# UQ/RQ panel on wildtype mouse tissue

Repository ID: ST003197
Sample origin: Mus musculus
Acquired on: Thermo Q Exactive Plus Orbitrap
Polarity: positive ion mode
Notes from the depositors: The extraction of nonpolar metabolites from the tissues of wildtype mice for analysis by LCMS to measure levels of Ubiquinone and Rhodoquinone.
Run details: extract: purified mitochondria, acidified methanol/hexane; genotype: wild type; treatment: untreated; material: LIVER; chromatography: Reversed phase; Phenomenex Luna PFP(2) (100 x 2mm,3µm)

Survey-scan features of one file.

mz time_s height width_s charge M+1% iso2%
748.525 1 2.1e4 1 - - -
828.555 2 2.5e4 1 - - -
860.521 4 3.1e4 2 - - -
805.560 4 2.1e4 5 - - -
882.507 4 2.0e4 2 - - -
856.597 5 2.3e4 6 - - -
912.564 6 3.4e4 11 - - -
882.488 7 2.0e4 2 - - -
861.515 7 3.1e4 7 - - -
884.522 7 1.9e4 27 - - -
814.707 8 2.4e4 1 - - -
902.573 8 5.2e4 2 - - -
862.524 8 1.9e4 2 - - -
856.580 9 1.9e4 2 1 52 -
861.520 9 3.1e4 2 - - -
929.566 9 1.8e4 4 - - -
932.516 10 1.9e4 2 - - -
856.597 10 2.2e4 6 - - -
861.538 11 2.6e4 1 - - -
748.541 11 1.9e4 2 - - -
820.586 12 2.1e4 9 - - -
882.504 13 2.0e4 3 - - -
912.569 13 2.5e4 1 - - -
863.555 13 2.3e4 2 - - -
861.516 14 3.2e4 13 - - -
752.550 16 2.6e4 8 - - -
854.572 16 2.2e4 16 - - -
816.546 17 2.2e4 2 - - -
776.559 17 2.3e4 17 - - -
860.524 18 3.0e4 2 - - -
864.566 18 2.0e4 16 - - -
861.522 19 3.5e4 2 - - -
832.248 19 2.3e4 15 - - -
854.570 19 2.2e4 1 - - -
856.596 19 2.3e4 7 - - -
912.562 19 3.2e4 18 - - -
863.561 20 2.2e4 1 - - -
943.488 20 3.2e4 10 - - -
882.491 20 2.0e4 8 - - -
852.556 20 1.8e4 14 1 47 -
816.551 21 2.5e4 5 - - -
860.525 21 3.6e4 2 - - -
863.552 22 2.3e4 2 - - -
929.562 22 1.8e4 8 - - -
902.586 22 5.1e4 1 - - -
844.540 22 1.9e4 6 - - -
882.505 23 2.1e4 5 - - -
832.245 23 2.2e4 9 - - -
830.516 24 2.2e4 1 - - -
820.586 24 2.1e4 1 - - -
775.599 26 2.4e4 3 - - -
881.525 27 1.9e4 2 - - -
863.555 27 3.1e4 8 1 68 -
846.479 27 2.1e4 10 - - -
665.466 27 2.3e4 2 - - -
748.543 27 2.5e4 11 - - -
877.561 27 4.2e4 25 - - -
880.603 28 3.3e4 24 - - -
852.554 28 2.0e4 7 - - -
902.577 28 7.3e4 22 1 50 -
700.532 28 2.3e4 3 - - -
858.524 28 2.5e4 2 - - -
654.549 28 2.2e4 5 - - -
678.476 28 3.6e4 3 - - -
872.715 28 3.5e4 2 - - -
753.543 28 2.1e4 2 - - -
688.519 28 2.0e4 4 1 48 -
913.570 28 1.9e4 10 - - -
856.585 29 7.9e4 2 1 53 -
840.550 29 6.2e4 3 1 53 -
752.554 29 6.0e4 4 - - -
797.590 29 5.5e4 4 - - -
822.610 29 4.0e4 4 - - -
776.561 29 3.8e4 4 1 56 -
634.453 29 3.8e4 4 - - -
792.311 29 3.8e4 4 - - -
722.504 29 3.4e4 3 1 54 -
644.496 29 2.6e4 4 - - -
817.463 29 2.0e4 3 - - -
828.547 29 5.9e4 3 1 55 -
814.678 29 5.1e4 6 - - -
820.590 29 5.0e4 4 1 44 -
860.646 29 5.0e4 1 - - -
854.571 29 4.9e4 3 1 46 -
954.786 29 4.9e4 2 1 58 -
792.250 29 4.7e4 4 - - -
830.558 29 4.6e4 2 1 53 -
900.738 29 4.2e4 1 1 58 -
736.580 29 4.2e4 6 1 22 -
792.859 29 3.8e4 4 - - -
902.757 29 3.8e4 3 1 60 -
824.617 29 3.5e4 4 - - -
775.606 29 3.5e4 5 - - -
726.542 29 3.1e4 3 - - -
725.532 29 3.1e4 4 - - -
792.799 29 3.0e4 4 - - -
815.692 29 2.9e4 6 1 41 -
700.536 29 2.8e4 2 1 48 68
929.579 29 2.5e4 5 - - -
610.623 29 1.9e4 2 1 41 -
704.523 29 1.9e4 4 - - -
798.606 29 5.9e4 3 - - -
873.716 29 2.2e4 2 - - -
862.627 29 2.2e4 1 - - -
846.619 29 2.0e4 4 - - -
826.565 29 1.9e4 3 - - -
642.515 29 1.9e4 4 1 38 -
620.439 29 4.0e4 5 1 45 -
886.759 29 2.8e4 2 - - -
748.574 29 2.8e4 1 - - -
672.524 29 2.3e4 3 1 48 -
842.545 29 1.9e4 3 - - -
653.544 29 6.7e4 7 - - -
686.315 29 4.0e4 0 - - -
608.385 29 3.4e4 1 1 21 -
652.414 29 2.3e4 2 - - -
981.692 29 1.9e4 1 - - -
696.438 29 1.8e4 2 - - -
930.599 29 2.7e4 5 - - -
665.461 29 2.3e4 2 - - -
846.462 29 2.2e4 1 - - -
635.461 29 1.8e4 1 - - -
926.523 29 3.2e4 3 - - -
883.520 29 1.9e4 2 - - -
858.504 30 2.9e4 1 - - -
748.561 30 1.8e4 3 - - -
943.493 30 1.9e4 1 1 80 -
943.482 30 1.9e4 4 1 77 -
603.203 30 2.8e4 1 - - -
792.228 31 4.9e4 1 - - -
798.607 31 3.2e4 2 - - -
752.237 31 4.8e4 1 - - -
998.368 31 3.9e4 2 - - -
929.762 31 3.2e4 2 - - -
872.711 31 2.4e4 3 - - -
994.356 31 2.0e4 1 - - -
636.329 31 8.5e4 2 1 43 16
958.388 31 8.0e4 1 1 52 32
737.067 31 2.8e4 1 - - -
955.609 31 2.3e4 1 - - -
978.611 31 2.1e4 1 - - -
764.225 31 2.0e4 1 - - -
996.666 31 8.3e4 1 1 45 -
853.328 31 7.1e4 1 2 71 -
618.237 31 6.8e4 1 2 57 -
856.341 31 6.4e4 1 2 73 -
608.234 31 5.5e4 1 2 48 -
936.408 31 3.9e4 1 - - -
715.564 31 3.5e4 1 - - -
715.041 31 3.5e4 1 - - -
972.379 31 3.2e4 1 1 69 55
726.786 31 3.1e4 1 - - -
745.266 31 2.7e4 1 2 46 -
864.321 31 2.3e4 1 - - -
956.626 31 1.9e4 1 - - -
767.229 31 8.1e4 1 - - -
607.241 31 6.2e4 1 2 66 -
789.618 31 6.1e4 2 - - -
726.293 31 5.8e4 1 - - -
742.272 31 5.8e4 2 - - -
727.287 31 5.3e4 1 2 50 -
980.628 31 5.2e4 2 1 59 -
737.559 31 4.1e4 1 - - -
737.012 31 3.9e4 1 2 82 -
757.247 31 3.5e4 2 - - -
972.665 31 2.5e4 1 1 57 -
857.832 31 2.2e4 1 - - -
715.096 31 1.9e4 1 - - -
783.256 31 1.9e4 2 - - -
999.366 31 2.8e4 2 - - -
761.278 32 6.9e4 1 - - -
823.142 32 5.7e4 2 1 39 31
795.202 32 3.4e4 2 - - -
748.274 32 2.2e4 2 2 74 -
859.120 32 2.2e4 2 - - -
828.554 32 2.1e4 2 1 76 -
861.115 32 1.9e4 2 - - -
827.180 32 3.6e4 2 - - -
829.174 32 3.0e4 1 - - -
782.271 32 2.6e4 2 - - -
813.192 32 4.4e4 1 - - -
839.547 32 2.8e4 1 - - -
860.519 32 2.5e4 2 - - -
851.159 32 1.9e4 1 - - -
781.251 32 7.7e4 1 - - -
736.576 32 2.9e4 2 - - -
849.161 32 2.7e4 1 - - -
830.565 32 2.2e4 1 - - -
858.504 32 1.8e4 1 - - -
797.215 32 4.4e4 1 1 31 24
758.227 32 3.0e4 35 - - -
878.577 32 2.8e4 1 1 44 -
903.591 32 2.7e4 1 - - -
861.542 32 2.1e4 2 - - -
611.065 32 1.9e4 1 1 40 85
803.232 32 3.0e4 1 1 37 -
932.521 36 1.9e4 3 - - -
931.519 36 3.8e4 42 - - -
854.580 37 1.9e4 2 - - -
943.489 37 2.8e4 13 - - -
